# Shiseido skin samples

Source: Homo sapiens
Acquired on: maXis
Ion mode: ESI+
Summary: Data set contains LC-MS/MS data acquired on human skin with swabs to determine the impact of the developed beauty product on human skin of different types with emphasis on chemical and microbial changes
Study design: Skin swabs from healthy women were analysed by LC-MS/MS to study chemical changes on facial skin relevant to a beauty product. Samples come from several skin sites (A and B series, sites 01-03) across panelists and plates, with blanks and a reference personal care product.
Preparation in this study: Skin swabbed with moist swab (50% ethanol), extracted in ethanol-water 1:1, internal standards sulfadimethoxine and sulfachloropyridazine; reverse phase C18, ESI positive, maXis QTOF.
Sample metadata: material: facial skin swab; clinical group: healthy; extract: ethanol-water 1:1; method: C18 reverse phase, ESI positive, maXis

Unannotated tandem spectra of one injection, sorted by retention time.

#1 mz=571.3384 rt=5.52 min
No.	m/z	intensité
1	117.0910	35.29
2	124.0792	55.88
3	147.1032	43.06
4	155.1058	48.93
5	161.1176	36.36
6	177.1100	97.87
7	432.3139	36.36
8	475.2862	35.02
9	569.3385	100.00
10	569.6734	78.90

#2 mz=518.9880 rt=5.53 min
No.	m/z	intensité
1	87.0788	28.47
2	102.0642	48.02
3	129.1204	26.25
4	259.9424	26.98
5	264.1329	27.98
6	360.2677	38.62
7	401.2734	27.22
8	507.4967	68.31
9	517.3152	100.00
10	517.3569	30.20

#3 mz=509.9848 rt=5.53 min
No.	m/z	intensité
1	103.0752	25.54
2	117.0925	27.73
3	177.1091	30.74
4	225.1248	21.75
5	350.2064	22.95
6	411.8222	22.56
7	453.9569	21.36
8	498.4973	100.00
9	505.3411	21.56
10	507.4919	40.31

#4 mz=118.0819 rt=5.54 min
No.	m/z	intensité
1	99.4862	15.82
2	100.9993	16.19
3	118.0849	100.00

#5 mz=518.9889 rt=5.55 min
No.	m/z	intensité
1	89.0579	57.23
2	103.0717	44.31
3	117.0897	55.69
4	147.1003	61.54
5	401.2278	46.78
6	410.9842	32.93
7	498.5071	47.69
8	507.4943	100.00
9	516.5018	40.00
10	517.3181	57.23

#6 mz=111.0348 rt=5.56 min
No.	m/z	intensité
1	79.0171	69.24
2	88.0261	100.00
3	91.0508	18.18
4	99.0126	95.12

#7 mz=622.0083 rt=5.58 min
No.	m/z	intensité
1	133.0886	97.43
2	177.1102	100.00
3	219.0189	33.70
4	243.1477	34.83
5	309.9545	44.37
6	349.9621	49.44
7	464.0432	35.95
8	477.9824	33.70
9	493.4016	33.14
10	620.3681	33.70

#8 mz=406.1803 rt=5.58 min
No.	m/z	intensité
1	123.1138	11.76
2	250.0094	13.02
3	251.1712	13.82
4	257.1384	11.88
5	261.0991	11.53
6	287.1871	12.56
7	310.8901	17.35
8	312.2139	11.99
9	388.1802	100.00
10	389.1861	21.69

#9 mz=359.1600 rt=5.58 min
No.	m/z	intensité
1	100.9955	84.23
2	119.0835	95.38
3	152.9846	100.00
4	156.0333	83.55
5	210.0467	68.42
6	226.2223	79.61
7	269.1467	76.99
8	272.9245	65.13
9	293.0547	96.06
10	341.2347	73.69

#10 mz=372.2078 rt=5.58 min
No.	m/z	intensité
1	162.0209	80.96
2	213.0457	20.45
3	237.1730	22.16
4	251.0756	19.04
5	255.2302	21.03
6	257.0971	18.47
7	268.2673	100.00
8	269.2649	83.53
9	329.1771	24.43
10	341.1209	32.12

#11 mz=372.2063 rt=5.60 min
No.	m/z	intensité
1	107.0814	7.99
2	162.0191	100.00
3	164.0118	10.86
4	175.0876	8.88
5	263.0848	8.29
6	268.2590	12.44
7	314.8491	10.27
8	320.6539	9.18
9	345.1900	10.76
10	352.8965	8.19

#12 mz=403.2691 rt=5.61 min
No.	m/z	intensité
1	115.9639	17.18
2	187.1457	17.18
3	220.9362	21.34
4	245.0656	20.48
5	271.0360	15.27
6	313.0785	16.31
7	348.2135	18.57
8	368.8851	18.74
9	385.2676	40.09
10	388.1863	100.00

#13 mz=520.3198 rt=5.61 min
No.	m/z	intensité
1	103.0745	57.17
2	160.0853	22.24
3	184.0695	100.00
4	185.0782	24.45
5	382.1395	22.24
6	407.1970	20.96
7	493.0143	20.40
8	498.4897	73.18
9	507.5029	87.34
10	508.4962	21.32

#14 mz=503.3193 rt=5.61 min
No.	m/z	intensité
1	87.0815	49.88
2	89.0611	39.72
3	103.0731	65.72
4	133.0868	30.74
5	177.1653	31.45
6	189.1458	44.43
7	227.1249	39.01
8	239.0359	28.83
9	501.3161	36.89
10	503.3268	100.00

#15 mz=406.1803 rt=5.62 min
No.	m/z	intensité
1	217.0630	9.89
2	268.2606	11.66
3	274.0473	10.72
4	281.1977	14.37
5	381.7078	11.24
6	388.1820	100.00
7	388.8925	11.76
8	389.1815	12.49
9	395.8735	10.40
10	404.2830	19.46

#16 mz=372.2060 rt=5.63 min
No.	m/z	intensité
1	130.9729	11.94
2	162.0189	100.00
3	165.1299	11.65
4	174.9271	19.80
5	268.2584	11.79
6	291.1606	12.81
7	308.9018	13.83
8	335.1942	13.83
9	356.2026	12.08
10	361.2018	13.40

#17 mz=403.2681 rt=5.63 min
No.	m/z	intensité
1	161.1296	25.17
2	192.0887	28.39
3	193.9876	27.74
4	218.0738	33.56
5	250.0055	28.39
6	343.1171	33.56
7	345.1903	31.30
8	387.2843	25.48
9	388.1823	100.00
10	401.2695	29.36

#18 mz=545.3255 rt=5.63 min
No.	m/z	intensité
1	89.0573	46.17
2	125.0530	22.52
3	199.1236	27.48
4	303.1984	21.86
5	387.2438	28.83
6	407.8610	22.98
7	431.2746	32.20
8	458.2961	34.91
9	497.4778	22.98
10	543.3312	100.00

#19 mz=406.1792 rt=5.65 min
No.	m/z	intensité
1	118.0002	22.09
2	214.9238	20.22
3	215.0148	20.42
4	251.1031	20.62
5	299.1071	24.17
6	301.0434	22.30
7	334.8509	22.09
8	353.2151	26.67
9	388.1838	100.00
10	389.1838	43.75

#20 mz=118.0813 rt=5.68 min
No.	m/z	intensité
1	105.5199	15.91
2	118.0846	100.00

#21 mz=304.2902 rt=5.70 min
No.	m/z	intensité
1	91.0521	73.12
2	92.0584	17.06
3	110.9733	13.53
4	137.0937	13.53
5	212.2374	100.00
6	213.2534	14.12
7	217.0731	20.40
8	227.0919	21.97
9	282.1121	18.04
10	302.2381	15.89

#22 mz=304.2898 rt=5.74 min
No.	m/z	intensité
1	91.0526	70.93
2	205.1301	50.00
3	212.2347	100.00
4	251.9106	28.63
5	266.9029	48.31
6	286.9146	17.09
7	287.0788	28.63
8	287.2051	34.62
9	301.0666	28.20

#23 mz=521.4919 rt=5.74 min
No.	m/z	intensité
1	117.0898	49.58
2	133.0866	89.45
3	147.1002	55.27
4	184.0698	63.82
5	275.1869	45.12
6	434.7612	48.78
7	498.4924	60.99
8	507.4919	91.85
9	508.0126	100.00
10	519.4021	50.39

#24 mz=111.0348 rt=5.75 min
No.	m/z	intensité
1	90.5241	64.45
2	91.0246	16.46
3	93.9736	20.08
4	98.5119	7.23
5	99.5301	100.00

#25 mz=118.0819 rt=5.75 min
No.	m/z	intensité
1	81.5182	12.59
2	118.0842	100.00

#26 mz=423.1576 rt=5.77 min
No.	m/z	intensité
1	111.0831	11.20
2	277.0088	13.23
3	307.0545	7.76
4	327.0381	10.06
5	351.1269	12.88
6	369.1392	21.96
7	387.1503	44.37
8	401.1449	8.11
9	405.1609	100.00
10	406.1614	21.88

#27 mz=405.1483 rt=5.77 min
No.	m/z	intensité
1	91.0516	28.59
2	240.9840	68.05
3	287.1534	31.31
4	351.1298	59.21
5	352.7928	26.54
6	369.1401	100.00
7	387.1562	47.97
8	387.4514	28.59
9	387.6604	26.89
10	388.1645	55.10

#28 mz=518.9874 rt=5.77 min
No.	m/z	intensité
1	88.0447	39.40
2	143.1106	40.14
3	149.0593	65.67
4	398.6960	47.07
5	498.5236	65.67
6	500.6812	42.70
7	507.4962	100.00
8	516.3781	60.21
9	517.3057	86.47
10	517.3827	76.27

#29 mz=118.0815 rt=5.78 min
No.	m/z	intensité
1	110.3489	100.00

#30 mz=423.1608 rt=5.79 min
No.	m/z	intensité
1	85.1051	8.53
2	258.9959	9.97
3	349.8214	8.07
4	351.1272	25.73
5	369.1370	29.83
6	370.1485	8.83
7	387.1552	25.73
8	405.1612	100.00
9	406.1614	30.37
10	407.1638	7.99

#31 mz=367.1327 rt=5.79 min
No.	m/z	intensité
1	85.1052	33.02
2	137.1348	32.71
3	191.0947	33.02
4	225.1067	30.80
5	261.1706	51.74
6	287.1899	100.00
7	305.1984	43.49
8	318.8763	34.60
9	365.1348	39.70
10	365.1652	30.47

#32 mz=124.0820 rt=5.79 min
No.	m/z	intensité
1	86.9946	15.45
2	105.0034	15.91
3	124.0854	100.00

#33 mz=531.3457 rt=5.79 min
No.	m/z	intensité
1	124.0818	32.17
2	133.0850	52.96
3	137.0558	35.38
4	177.1096	58.19
5	293.1046	32.17
6	404.9852	31.00
7	498.4992	32.77
8	507.9948	50.31
9	528.9925	61.73
10	529.3522	100.00

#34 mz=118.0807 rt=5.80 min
No.	m/z	intensité
1	100.0238	17.66
2	118.0845	100.00

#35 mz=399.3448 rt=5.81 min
No.	m/z	intensité
1	296.2945	100.00
2	297.2971	21.78
3	298.2951	1.76

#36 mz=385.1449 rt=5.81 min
No.	m/z	intensité
1	243.1629	14.73
2	259.1573	9.50
3	261.1732	18.76
4	265.1661	9.82
5	287.1884	37.28
6	305.1969	31.63
7	307.1913	9.18
8	349.1388	10.22
9	367.1471	100.00
10	383.3015	11.99

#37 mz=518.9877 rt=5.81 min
No.	m/z	intensité
1	192.0674	30.74
2	193.1560	31.01
3	222.1107	33.33
4	483.3481	29.20
5	498.4922	53.76
6	507.4907	100.00
7	508.0112	42.11
8	516.3670	41.09
9	517.3292	39.53
10	517.3829	93.26

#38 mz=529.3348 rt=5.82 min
No.	m/z	intensité
1	139.0475	50.64
2	146.0899	45.27
3	177.1080	45.70
4	185.1133	52.45
5	189.1246	51.55
6	203.1393	56.92
7	439.2129	64.99
8	493.3336	51.55
9	507.4949	90.55
10	527.3298	100.00

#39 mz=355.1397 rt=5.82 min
No.	m/z	intensité
1	81.0682	56.60
2	123.1155	100.00
3	198.1026	87.47
4	232.1484	63.95
5	271.1501	57.35
6	317.8758	61.74
7	319.1599	75.73
8	350.8802	67.63
9	353.1783	57.35
10	353.2613	51.46

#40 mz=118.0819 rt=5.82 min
No.	m/z	intensité
1	99.0014	100.00

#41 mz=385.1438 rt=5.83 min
No.	m/z	intensité
1	173.1247	27.60
2	223.1316	45.06
3	243.1630	41.27
4	261.1791	29.25
5	269.1788	51.67
6	287.1874	48.11
7	305.1966	25.95
8	349.1325	43.65
9	367.1473	100.00
10	368.1541	51.67

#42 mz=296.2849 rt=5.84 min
No.	m/z	intensité
1	123.1212	68.94
2	179.1787	75.83
3	187.1497	81.02
4	225.0062	56.90
5	237.1065	78.45
6	239.1961	47.39
7	244.9430	100.00
8	247.0828	62.04
9	261.2265	62.94
10	279.2305	61.18

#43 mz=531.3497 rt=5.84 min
No.	m/z	intensité
1	89.0587	51.34
2	103.0729	44.45
3	324.8282	41.77
4	415.2841	64.76
5	420.3406	46.37
6	471.2834	48.66
7	498.4879	63.63
8	517.3345	38.72
9	520.3319	39.09
10	529.3481	100.00

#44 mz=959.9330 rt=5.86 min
No.	m/z	intensité
1	117.0921	82.21
2	133.0807	75.39
3	146.0973	80.50
4	174.0679	88.14
5	175.1502	83.03
6	221.1772	77.10
7	349.2560	81.32
8	411.2331	76.28
9	419.1747	88.96
10	783.4991	100.00

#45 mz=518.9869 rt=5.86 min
No.	m/z	intensité
1	168.9955	25.49
2	173.1307	24.40
3	303.8389	27.44
4	352.7137	26.78
5	480.5657	26.78
6	482.3123	25.27
7	498.4898	33.06
8	498.9787	23.11
9	507.5003	66.31
10	517.3313	100.00

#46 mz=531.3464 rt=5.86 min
No.	m/z	intensité
1	89.0585	62.63
2	133.0875	59.09
3	296.1463	53.54
4	415.2798	77.81
5	442.1835	57.59
6	473.3388	100.00
7	480.5113	56.57
8	523.7469	59.09
9	529.3494	89.93
10	529.8149	56.06

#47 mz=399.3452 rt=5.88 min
No.	m/z	intensité
1	141.0965	1.81
2	223.1186	1.63
3	267.1342	1.63
4	275.9762	1.90
5	283.0984	1.94
6	296.2941	100.00
7	297.2979	24.80
8	313.8793	1.71
9	388.8214	1.68
10	397.2514	4.29

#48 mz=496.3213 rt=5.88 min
No.	m/z	intensité
1	104.1093	29.13
2	133.0827	43.13
3	184.0735	100.00
4	227.1951	30.23
5	239.1226	27.47
6	266.9487	30.78
7	315.8412	26.92
8	334.2538	40.11
9	336.2193	28.86
10	493.2994	28.31

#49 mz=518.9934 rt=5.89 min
No.	m/z	intensité
1	163.0751	29.16
2	173.0598	26.34
3	217.1652	30.44
4	249.0079	27.63
5	254.9057	29.16
6	507.5054	94.13
7	507.9887	26.34
8	516.5046	27.38
9	517.3538	100.00
10	518.9916	26.86

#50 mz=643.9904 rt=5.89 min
No.	m/z	intensité
1	118.9773	51.50
2	133.0831	100.00
3	246.0896	51.01
4	266.1777	48.53
5	309.2834	48.53
6	311.1536	63.87
7	440.1270	50.00
8	469.2224	47.03
9	514.3685	54.96
10	641.3914	54.47

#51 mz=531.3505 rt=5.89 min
No.	m/z	intensité
1	81.0774	48.98
2	131.0875	45.64
3	133.1034	52.68
4	415.2818	62.67
5	453.3174	59.75
6	472.3194	58.53
7	493.0321	52.29
8	507.4885	100.00
9	529.2986	59.36
10	529.3579	80.12

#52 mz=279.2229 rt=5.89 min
No.	m/z	intensité
1	81.0686	45.65
2	95.0841	100.00
3	109.0969	48.93
4	131.0865	46.21
5	147.1150	55.99
6	151.1066	47.82
7	174.1385	44.04
8	177.1577	50.54
9	179.1429	49.46
10	187.1430	81.51

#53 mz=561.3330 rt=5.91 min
No.	m/z	intensité
1	87.0498	57.97
2	133.0875	76.30
3	140.0812	58.92
4	173.1266	60.39
5	177.1088	72.45
6	210.1099	71.01
7	413.9140	56.50
8	444.1753	62.32
9	559.3294	100.00
10	559.3954	56.01

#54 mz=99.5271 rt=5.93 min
No.	m/z	intensité
1	79.0153	55.71
2	88.0213	100.00
3	89.0243	58.84
4	97.0046	32.30

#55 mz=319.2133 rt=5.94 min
No.	m/z	intensité
1	85.0988	68.24
2	106.0865	98.49
3	215.8805	57.38
4	232.9291	69.80
5	236.8695	55.07
6	255.2893	29.47
7	266.9377	59.70
8	301.2036	100.00
9	313.0287	30.25

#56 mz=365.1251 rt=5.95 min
No.	m/z	intensité
1	99.0437	71.00
2	117.0528	100.00
3	135.0621	91.44
4	211.2064	73.83
5	284.1752	64.78
6	315.1000	63.61
7	327.2502	91.44
8	334.0936	67.06
9	345.2657	61.92
10	345.3288	71.00

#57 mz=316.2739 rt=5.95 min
No.	m/z	intensité
1	88.0739	68.16
2	106.0818	100.00
3	135.0046	73.63
4	205.1161	25.28
5	231.9037	61.53
6	238.2514	70.37
7	255.2254	81.32
8	264.1545	100.00
9	265.1059	63.74
10	290.8908	39.58

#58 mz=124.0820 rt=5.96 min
No.	m/z	intensité
1	86.9870	57.31
2	105.0739	100.00

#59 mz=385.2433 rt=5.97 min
No.	m/z	intensité
1	95.0493	91.48
2	212.9181	66.65
3	234.1460	90.68
4	243.8609	71.34
5	284.8516	88.39
6	311.2027	78.32
7	324.1305	72.08
8	364.7550	75.97
9	368.8742	65.90
10	383.2379	100.00

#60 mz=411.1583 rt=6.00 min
No.	m/z	intensité
1	225.1614	22.57
2	243.1598	27.20
3	260.1641	21.95
4	261.1754	59.83
5	287.1891	34.31
6	313.2065	35.25
7	331.2108	100.00
8	349.2196	31.37
9	393.1615	57.95
10	394.1636	26.90
